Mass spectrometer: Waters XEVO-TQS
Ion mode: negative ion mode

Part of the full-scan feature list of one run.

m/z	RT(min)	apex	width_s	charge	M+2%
194.876	8.10	1.9e7	8	-	-
195.004	8.10	1.9e7	16	-	-
176.373	8.10	1.9e7	13	-	-
79.314	8.10	1.8e7	11	-	-
194.812	8.10	1.7e7	13	-	-
195.068	8.10	1.7e7	16	-	-
194.748	8.10	1.7e7	16	-	-
194.684	8.10	1.7e7	13	-	-
194.555	8.10	1.6e7	13	-	-
195.132	8.10	1.6e7	16	-	-
194.619	8.10	1.5e7	13	-	-
177.270	8.10	1.4e7	13	-	-
235.848	8.14	1.3e8	8	-	-
235.784	8.14	1.3e8	8	-	-
235.912	8.14	1.3e8	8	-	-
235.720	8.14	1.3e8	8	-	-
235.656	8.14	1.3e8	8	-	-
235.592	8.14	1.3e8	8	-	-
235.528	8.14	1.3e8	8	-	-
236.104	8.14	1.3e8	8	-	-
236.040	8.14	1.3e8	8	-	-
235.976	8.14	1.3e8	8	-	-
236.296	8.14	1.3e8	8	-	-
236.168	8.14	1.3e8	8	-	-
236.232	8.14	1.3e8	8	-	-
235.464	8.14	1.3e8	8	-	-
236.361	8.14	1.3e8	8	-	-
236.425	8.14	9.3e7	11	-	-
78.994	8.14	9.0e7	11	-	-
79.122	8.14	7.8e7	11	-	-
236.489	8.14	5.0e7	11	-	-
236.745	8.14	4.5e7	11	-	-
237.065	8.14	4.5e7	11	-	-
237.129	8.14	4.5e7	11	-	-
236.809	8.14	4.4e7	11	-	-
236.873	8.14	4.3e7	11	-	-
236.937	8.14	4.1e7	11	-	-
237.001	8.14	3.9e7	11	-	-
236.617	8.14	3.7e7	11	-	-
237.193	8.14	3.5e7	11	-	-
236.681	8.14	3.5e7	11	-	-
236.553	8.14	3.3e7	11	-	-
237.257	8.14	3.1e7	11	-	-
237.897	8.14	2.7e7	11	-	-
115.040	8.14	2.7e7	11	-	-
237.769	8.14	2.6e7	11	-	-
114.912	8.14	2.6e7	11	-	-
114.976	8.14	2.5e7	11	-	-
115.104	8.14	2.4e7	11	-	-
237.321	8.14	2.4e7	11	-	-
237.705	8.14	2.4e7	13	-	-
237.833	8.14	2.3e7	13	-	-
114.784	8.14	2.2e7	11	-	-
114.720	8.14	2.2e7	11	-	-
114.848	8.14	2.2e7	11	-	-
115.168	8.14	2.1e7	11	-	-
115.232	8.14	2.1e7	11	-	-
114.656	8.14	1.9e7	11	-	-
114.592	8.14	1.9e7	11	-	-
237.577	8.14	1.8e7	8	-	-
114.528	8.14	1.3e7	11	-	-
115.296	8.14	1.3e7	13	-	-
196.988	8.36	3.8e7	11	-	-
196.924	8.36	3.5e7	11	-	-
197.116	8.36	3.5e7	11	-	-
196.860	8.36	3.4e7	11	-	-
196.668	8.36	3.1e7	11	-	-
197.052	8.36	2.9e7	11	-	-
196.732	8.36	2.8e7	11	-	-
196.796	8.36	2.8e7	11	-	-
197.180	8.36	2.8e7	11	-	-
196.604	8.36	2.5e7	11	-	-
197.244	8.36	2.4e7	11	-	-
196.540	8.36	2.3e7	11	-	-
196.476	8.36	1.7e7	11	-	-
197.308	8.36	1.4e7	11	-	-
196.412	8.36	1.4e7	11	-	-
191.034	8.45	2.0e7	13	-	-
190.778	8.45	1.8e7	32	-	-
190.970	8.45	1.7e7	13	-	-
190.906	8.45	1.6e7	13	-	-
190.842	8.45	1.5e7	13	-	-
190.650	8.45	1.5e7	13	-	-
191.162	8.45	1.4e7	29	-	-
190.586	8.45	1.4e7	13	-	-
190.714	8.45	1.3e7	13	-	-
191.098	8.50	1.6e7	13	-	-
249.100	8.54	2.7e7	8	-	-
249.036	8.54	2.7e7	8	-	-
248.844	8.54	2.6e7	8	-	-
248.972	8.54	2.6e7	8	-	-
248.908	8.54	2.5e7	8	-	-
249.164	8.54	2.3e7	8	-	-
248.780	8.54	2.3e7	8	-	-
248.716	8.54	2.3e7	8	-	-
248.652	8.54	2.1e7	8	-	-
249.228	8.54	2.0e7	8	-	-
248.588	8.54	1.9e7	8	-	-
249.292	8.54	1.6e7	8	-	-
249.356	8.54	1.3e7	8	-	-
264.977	8.58	1.3e8	8	-	-
264.657	8.58	1.3e8	11	-	-
264.721	8.58	1.3e8	8	-	-
264.785	8.58	1.3e8	11	-	-
264.849	8.58	1.3e8	8	-	-
264.913	8.58	1.3e8	8	-	-
265.105	8.58	1.3e8	11	-	-
265.041	8.58	1.3e8	8	-	-
265.169	8.58	1.3e8	8	-	-
265.233	8.58	1.3e8	8	-	-
265.297	8.58	9.5e7	11	-	-
265.361	8.58	5.9e7	11	-	-
265.489	8.58	2.0e7	8	-	-
266.193	8.58	1.3e7	11	-	-
230.919	8.76	6.1e7	11	-	-
230.791	8.76	5.6e7	11	-	-
95.000	12.10	1.5e7	90	-	-
95.064	12.10	1.4e7	108	-	-
